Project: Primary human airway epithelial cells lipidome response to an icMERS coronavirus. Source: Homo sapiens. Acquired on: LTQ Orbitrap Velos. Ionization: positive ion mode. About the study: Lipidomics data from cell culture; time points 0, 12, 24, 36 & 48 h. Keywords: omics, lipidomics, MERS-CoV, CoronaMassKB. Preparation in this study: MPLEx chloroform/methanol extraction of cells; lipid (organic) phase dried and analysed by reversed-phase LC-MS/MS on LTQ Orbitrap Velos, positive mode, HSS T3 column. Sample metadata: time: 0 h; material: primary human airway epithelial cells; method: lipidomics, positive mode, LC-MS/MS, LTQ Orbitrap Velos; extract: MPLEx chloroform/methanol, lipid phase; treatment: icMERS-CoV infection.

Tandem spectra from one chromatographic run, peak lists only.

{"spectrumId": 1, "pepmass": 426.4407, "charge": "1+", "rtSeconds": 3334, "mz": [95.1239, 366.3984, 372.2568, 383.4221, 397.4672, 405.4330, 408.5002, 409.3675, 414.3646, 420.4396], "intensity": [16, 22, 8, 13, 8, 15, 100, 56, 9, 27]}

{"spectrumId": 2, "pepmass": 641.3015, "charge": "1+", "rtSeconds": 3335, "mz": [267.2609, 289.2823, 340.0420, 584.5162, 585.4727, 622.5164, 624.2209], "intensity": [63, 4, 26, 13, 26, 13, 100]}

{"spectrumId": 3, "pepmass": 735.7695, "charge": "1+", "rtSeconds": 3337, "mz": [184.0730, 185.0766, 186.0774, 187.0808, 369.3909], "intensity": [100, 20, 19, 5, 3]}

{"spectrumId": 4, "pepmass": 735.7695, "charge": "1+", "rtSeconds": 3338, "mz": [184.1008, 368.4179, 369.4227], "intensity": [11, 96, 100]}

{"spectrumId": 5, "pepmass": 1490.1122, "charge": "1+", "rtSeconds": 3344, "mz": [706.6949, 732.6462, 746.6721, 758.6801, 759.7406, 772.6736, 784.6815, 915.7563, 941.8225, 1431.2979], "intensity": [6, 90, 12, 100, 4, 11, 11, 5, 4, 7]}

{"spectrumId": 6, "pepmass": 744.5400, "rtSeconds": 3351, "mz": [184.0794, 601.6606, 602.7141, 603.6288], "intensity": [17, 8, 14, 100]}

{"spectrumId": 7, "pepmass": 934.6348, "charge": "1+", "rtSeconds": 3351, "mz": [356.2122, 577.6469, 611.8877, 629.8005, 674.8474, 874.8030, 876.9258, 899.2880, 916.8843, 917.7573], "intensity": [21, 84, 29, 53, 40, 38, 33, 27, 100, 22]}

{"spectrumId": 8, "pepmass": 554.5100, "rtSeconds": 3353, "mz": [111.9012, 112.1389, 184.0730, 187.7852, 267.2666, 280.2650, 282.3178, 296.3293, 316.2846, 536.5008], "intensity": [16, 14, 100, 13, 18, 23, 16, 18, 52, 37]}

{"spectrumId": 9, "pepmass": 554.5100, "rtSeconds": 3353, "mz": [280.2533, 310.3411, 316.3781, 494.4385, 511.0423, 518.6661, 519.5867, 535.8069, 536.6121, 537.6051], "intensity": [4, 6, 11, 3, 3, 8, 5, 17, 100, 40]}

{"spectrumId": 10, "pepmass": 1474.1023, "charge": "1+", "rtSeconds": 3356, "mz": [690.6323, 715.7209, 716.6617, 730.6163, 758.6672, 772.7006, 784.7430, 899.7118, 941.7738, 1415.2971], "intensity": [15, 5, 84, 10, 100, 15, 16, 4, 9, 6]}

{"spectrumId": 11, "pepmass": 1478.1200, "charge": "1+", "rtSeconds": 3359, "mz": [692.5990, 693.6544, 720.6880, 732.5893, 746.6873, 758.6246, 760.6777, 785.6767, 929.7156, 1419.2076], "intensity": [14, 14, 16, 81, 100, 19, 10, 14, 9, 8]}

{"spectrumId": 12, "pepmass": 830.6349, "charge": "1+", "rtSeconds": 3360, "mz": [146.9815, 184.0728, 625.5165, 647.4991], "intensity": [13, 100, 5, 26]}

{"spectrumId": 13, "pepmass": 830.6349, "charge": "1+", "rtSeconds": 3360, "mz": [184.0863, 631.6471, 643.7048, 644.7363, 645.6920, 647.7134, 770.7090, 771.6293, 772.6243, 812.7161], "intensity": [14, 6, 6, 6, 48, 16, 3, 100, 7, 7]}

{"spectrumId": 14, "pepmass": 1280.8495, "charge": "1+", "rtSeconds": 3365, "mz": [872.5096, 896.5184, 927.6288, 928.5927, 952.6213, 983.6495, 984.6477, 1008.7229, 1039.7599, 1040.6643], "intensity": [18, 24, 47, 63, 28, 43, 100, 43, 42, 88]}

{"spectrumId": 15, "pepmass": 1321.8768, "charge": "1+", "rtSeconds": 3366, "mz": [538.6733, 631.6902, 742.6390, 783.0038, 784.7810, 937.6398, 1030.9095, 1119.9784, 1208.1215, 1278.1182], "intensity": [14, 4, 7, 10, 100, 4, 7, 5, 8, 4]}

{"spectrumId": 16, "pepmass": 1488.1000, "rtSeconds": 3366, "mz": [704.6721, 716.6285, 730.6473, 742.7452, 746.6314, 758.6667, 772.6637, 784.7678, 786.7432, 968.8418], "intensity": [13, 72, 32, 37, 41, 17, 100, 26, 12, 13]}

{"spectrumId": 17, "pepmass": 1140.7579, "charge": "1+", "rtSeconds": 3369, "mz": [654.4938, 800.6586, 806.9266, 816.7134, 962.9705, 978.0780, 978.8661, 1007.4349, 1122.9683, 1140.7704], "intensity": [63, 26, 28, 73, 32, 34, 54, 67, 100, 75]}

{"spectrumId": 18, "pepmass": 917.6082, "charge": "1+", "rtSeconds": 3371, "mz": [657.7158, 772.6919, 784.7521, 785.7137, 786.7001, 899.8477], "intensity": [18, 16, 5, 26, 100, 4]}

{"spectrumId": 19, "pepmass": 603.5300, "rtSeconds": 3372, "mz": [263.1985, 265.2378, 266.2254, 319.2567, 320.2699, 321.2771, 340.3005, 341.2965, 529.5774, 585.6257], "intensity": [28, 100, 30, 30, 27, 36, 43, 82, 33, 33]}

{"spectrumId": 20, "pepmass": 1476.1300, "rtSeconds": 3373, "mz": [692.7133, 716.7074, 717.6852, 718.6936, 730.6475, 758.7031, 759.6870, 760.7035, 772.6824, 784.7134], "intensity": [70, 31, 45, 100, 11, 93, 44, 21, 21, 77]}

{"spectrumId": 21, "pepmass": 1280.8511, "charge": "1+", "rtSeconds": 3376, "mz": [817.6680, 871.4067, 895.4072, 899.7832, 927.5131, 951.5306, 983.5320, 1007.6110, 1039.1965, 1039.8033], "intensity": [27, 33, 26, 22, 43, 30, 100, 18, 22, 68]}

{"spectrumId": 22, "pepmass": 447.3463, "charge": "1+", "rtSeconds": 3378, "mz": [85.1082, 99.1051, 141.0679, 149.0491, 289.0775, 307.1790, 429.4583, 431.2339], "intensity": [17, 17, 71, 7, 100, 31, 5, 4]}

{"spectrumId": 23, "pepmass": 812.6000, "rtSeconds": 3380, "mz": [184.0051, 185.0076, 186.0107, 207.9304, 605.6069, 627.5889, 714.7101, 725.5378, 753.5823], "intensity": [100, 23, 8, 19, 19, 26, 10, 20, 12]}

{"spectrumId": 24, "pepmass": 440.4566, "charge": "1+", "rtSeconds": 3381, "mz": [268.3299, 356.4160, 412.2381, 422.4163, 423.7079], "intensity": [7, 3, 5, 100, 17]}

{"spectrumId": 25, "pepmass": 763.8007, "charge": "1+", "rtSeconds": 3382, "mz": [184.0441, 382.4447, 577.7336, 578.6201, 623.5895, 721.5924], "intensity": [14, 100, 3, 27, 4, 6]}

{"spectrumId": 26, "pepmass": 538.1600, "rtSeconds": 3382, "mz": [149.0447, 151.0414, 167.0552, 281.0508, 283.0480, 299.0614, 300.0624, 301.0585, 346.9735, 417.0343], "intensity": [82, 22, 26, 41, 47, 77, 36, 100, 31, 58]}

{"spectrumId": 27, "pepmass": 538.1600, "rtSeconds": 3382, "mz": [281.0349, 282.0431, 283.0355, 505.1089, 519.7432, 521.0677], "intensity": [9, 5, 11, 38, 4, 100]}

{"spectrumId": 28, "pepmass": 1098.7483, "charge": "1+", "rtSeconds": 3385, "mz": [498.5349, 594.7081, 612.6871, 774.7041, 785.7345, 936.0328, 936.8405, 1080.9413], "intensity": [5, 15, 100, 17, 4, 5, 32, 7]}

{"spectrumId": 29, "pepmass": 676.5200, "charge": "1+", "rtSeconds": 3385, "mz": [184.0730, 266.2843, 285.2417, 286.2461, 287.2482, 311.2575, 312.2608, 313.2636, 365.2652, 366.2663], "intensity": [38, 11, 9, 15, 8, 65, 100, 58, 11, 8]}

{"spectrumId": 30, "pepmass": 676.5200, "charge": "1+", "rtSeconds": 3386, "mz": [311.2896, 312.2970, 313.2932, 364.3093, 365.3123, 366.3021, 391.3163, 392.3013, 535.5722, 658.6134], "intensity": [12, 18, 13, 60, 100, 62, 15, 11, 21, 31]}

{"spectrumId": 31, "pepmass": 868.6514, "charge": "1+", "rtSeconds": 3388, "mz": [95.0858, 184.0729, 294.0887, 307.2622, 623.5336, 683.6022], "intensity": [3, 25, 11, 100, 3, 7]}

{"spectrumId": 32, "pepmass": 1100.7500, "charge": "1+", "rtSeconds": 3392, "mz": [612.6522, 613.6724, 614.6842, 758.7996, 759.6943, 775.7869, 776.7336, 937.8557, 938.8496, 1082.9219], "intensity": [46, 100, 94, 26, 45, 16, 27, 19, 57, 17]}

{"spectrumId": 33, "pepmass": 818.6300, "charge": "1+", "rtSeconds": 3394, "mz": [184.0812, 631.7249, 632.7095, 633.6833, 634.3778], "intensity": [4, 14, 20, 100, 5]}

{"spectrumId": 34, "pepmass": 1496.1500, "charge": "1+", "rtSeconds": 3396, "mz": [734.7230, 735.6824, 736.6642, 748.7289, 749.7841, 760.6731, 761.7032, 762.6964, 774.7225, 775.7024], "intensity": [78, 94, 23, 11, 13, 78, 100, 29, 11, 16]}

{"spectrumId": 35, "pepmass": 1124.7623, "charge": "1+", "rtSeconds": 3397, "mz": [498.4754, 638.8361, 664.6339, 800.7032, 811.8879, 867.6406, 963.1101, 997.3774, 1042.6547, 1107.0894], "intensity": [66, 100, 12, 94, 28, 24, 83, 60, 15, 7]}

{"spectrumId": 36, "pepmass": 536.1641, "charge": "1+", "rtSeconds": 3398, "mz": [149.0447, 167.0552, 221.0841, 223.0633, 281.0508, 299.0614, 341.0172, 344.9761, 359.0280, 415.0362], "intensity": [50, 17, 10, 10, 54, 100, 8, 21, 16, 45]}

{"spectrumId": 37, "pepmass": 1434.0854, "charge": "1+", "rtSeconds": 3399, "mz": [692.8546, 704.8075, 716.6379, 718.6425, 730.7275, 732.8627, 734.7102, 760.7174, 901.7096, 1213.9698], "intensity": [12, 16, 52, 29, 12, 28, 30, 100, 21, 9]}

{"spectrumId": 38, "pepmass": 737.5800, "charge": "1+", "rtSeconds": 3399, "mz": [124.9998, 184.0732, 185.0769, 186.0775, 187.0811], "intensity": [3, 100, 35, 27, 3]}

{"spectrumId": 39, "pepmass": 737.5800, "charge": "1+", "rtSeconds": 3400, "mz": [184.0542, 185.0414, 186.0164, 186.9929], "intensity": [100, 39, 27, 3]}

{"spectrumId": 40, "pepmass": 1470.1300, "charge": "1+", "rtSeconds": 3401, "mz": [734.6823, 735.7040, 736.6725, 748.7173, 749.7013, 750.7266, 917.8339, 918.7477, 1411.2540], "intensity": [82, 100, 34, 10, 15, 5, 4, 7, 4]}

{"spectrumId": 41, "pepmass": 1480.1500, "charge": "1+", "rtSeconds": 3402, "mz": [718.6391, 719.7091, 720.7704, 734.6674, 745.8162, 746.7650, 760.7260, 761.6704, 762.7146, 774.8324], "intensity": [90, 100, 44, 45, 15, 59, 64, 66, 32, 17]}

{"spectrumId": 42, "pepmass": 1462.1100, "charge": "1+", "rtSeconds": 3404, "mz": [718.5405, 742.7424, 743.7108, 744.7047, 746.8427, 760.7069, 761.6933, 762.6227, 884.7267, 885.7112], "intensity": [44, 12, 29, 43, 18, 23, 53, 22, 100, 97]}

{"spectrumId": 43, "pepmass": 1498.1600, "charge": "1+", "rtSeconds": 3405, "mz": [734.6771, 735.6857, 736.6815, 737.6695, 750.6943, 760.6946, 761.6965, 762.6647, 763.6892, 776.7468], "intensity": [34, 85, 88, 45, 16, 30, 84, 100, 60, 14]}

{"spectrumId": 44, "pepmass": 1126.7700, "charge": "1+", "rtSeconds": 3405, "mz": [524.3917, 604.6751, 638.6204, 783.6508, 784.7100, 802.9319, 944.0345, 964.9902, 998.4402, 1108.7766], "intensity": [32, 22, 60, 40, 77, 68, 36, 26, 33, 100]}

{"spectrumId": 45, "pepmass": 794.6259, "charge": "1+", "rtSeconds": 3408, "mz": [184.0742, 523.7880, 526.3503, 537.7034, 556.6014, 611.6432, 653.6475, 735.7595, 776.6646], "intensity": [100, 8, 5, 4, 5, 5, 4, 37, 4]}

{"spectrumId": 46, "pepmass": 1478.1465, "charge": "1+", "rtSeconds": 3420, "mz": [716.6549, 717.6859, 718.6617, 732.7257, 744.6520, 760.7262, 761.7202, 774.7385, 943.6992, 1419.2490], "intensity": [5, 8, 100, 10, 5, 76, 10, 12, 9, 5]}

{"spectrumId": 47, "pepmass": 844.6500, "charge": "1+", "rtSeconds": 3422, "mz": [184.0577, 657.6819, 658.6930, 659.7289, 784.7773, 786.7279, 826.7798], "intensity": [10, 11, 15, 100, 5, 4, 6]}

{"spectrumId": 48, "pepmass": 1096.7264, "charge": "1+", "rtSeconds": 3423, "mz": [574.6144, 592.6736, 610.6520, 754.7783, 916.7872, 934.9094, 1037.9550, 1078.8391, 1079.5642], "intensity": [7, 24, 12, 6, 14, 4, 4, 100, 5]}

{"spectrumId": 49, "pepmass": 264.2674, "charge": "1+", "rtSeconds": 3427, "mz": [109.0291, 132.1071, 133.0591, 135.1182, 151.1457, 246.1919, 247.2943], "intensity": [25, 31, 100, 26, 7, 66, 87]}

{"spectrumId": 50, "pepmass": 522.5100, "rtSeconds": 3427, "mz": [184.0730, 253.2715, 264.2681, 265.2715, 266.2748, 282.2789, 283.2821, 284.2851, 504.5038, 522.5156], "intensity": [17, 11, 54, 100, 52, 10, 22, 13, 7, 19]}

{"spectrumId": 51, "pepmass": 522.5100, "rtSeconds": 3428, "mz": [264.2732, 265.2629, 266.2473, 282.2413, 283.2656, 284.2307, 492.5491, 502.5627, 503.7000, 504.5558], "intensity": [35, 67, 35, 4, 7, 4, 16, 4, 12, 100]}

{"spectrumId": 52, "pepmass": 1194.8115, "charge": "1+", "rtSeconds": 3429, "mz": [676.5094, 729.2675, 730.3419, 731.4795, 732.5122, 785.3452, 786.3807, 841.3571, 842.3927, 898.4889], "intensity": [38, 62, 60, 36, 52, 69, 77, 55, 100, 42]}

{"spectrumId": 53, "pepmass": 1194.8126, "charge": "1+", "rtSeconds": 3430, "mz": [563.3887, 619.3715, 675.4498, 729.3021, 731.5081, 784.7374, 785.4530, 840.8628, 841.5280, 897.4481], "intensity": [27, 27, 49, 90, 62, 29, 100, 28, 75, 50]}

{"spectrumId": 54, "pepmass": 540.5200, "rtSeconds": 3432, "mz": [520.6699, 522.5224, 523.2681], "intensity": [4, 100, 17]}

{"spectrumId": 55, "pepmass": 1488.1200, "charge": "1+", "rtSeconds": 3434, "mz": [627.6312, 628.6365, 770.8723, 786.8689, 787.7092, 788.8402, 884.7224, 885.7429, 910.8958, 911.8315], "intensity": [19, 23, 22, 42, 54, 47, 76, 77, 100, 96]}

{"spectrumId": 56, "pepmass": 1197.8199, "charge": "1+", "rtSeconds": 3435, "mz": [730.4641, 731.3823, 732.4178, 733.4952, 786.5541, 787.4851, 788.4053, 842.6688, 843.5859, 844.5085], "intensity": [64, 76, 79, 63, 100, 97, 62, 72, 95, 72]}

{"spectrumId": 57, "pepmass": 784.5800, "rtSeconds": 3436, "mz": [184.1151, 601.7380, 725.0106, 725.7004], "intensity": [100, 7, 15, 29]}

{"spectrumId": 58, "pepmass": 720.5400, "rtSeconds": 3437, "mz": [184.0730, 185.0767, 186.0775, 577.5192, 578.5219, 579.5244], "intensity": [100, 13, 5, 3, 5, 46]}

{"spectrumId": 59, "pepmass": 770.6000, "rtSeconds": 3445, "mz": [184.0850, 627.6578, 628.6985, 629.6660], "intensity": [100, 6, 12, 88]}

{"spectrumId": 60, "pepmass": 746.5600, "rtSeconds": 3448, "mz": [184.0334, 185.0031, 603.6761, 604.6234, 605.5869, 703.5114], "intensity": [100, 4, 9, 9, 79, 10]}
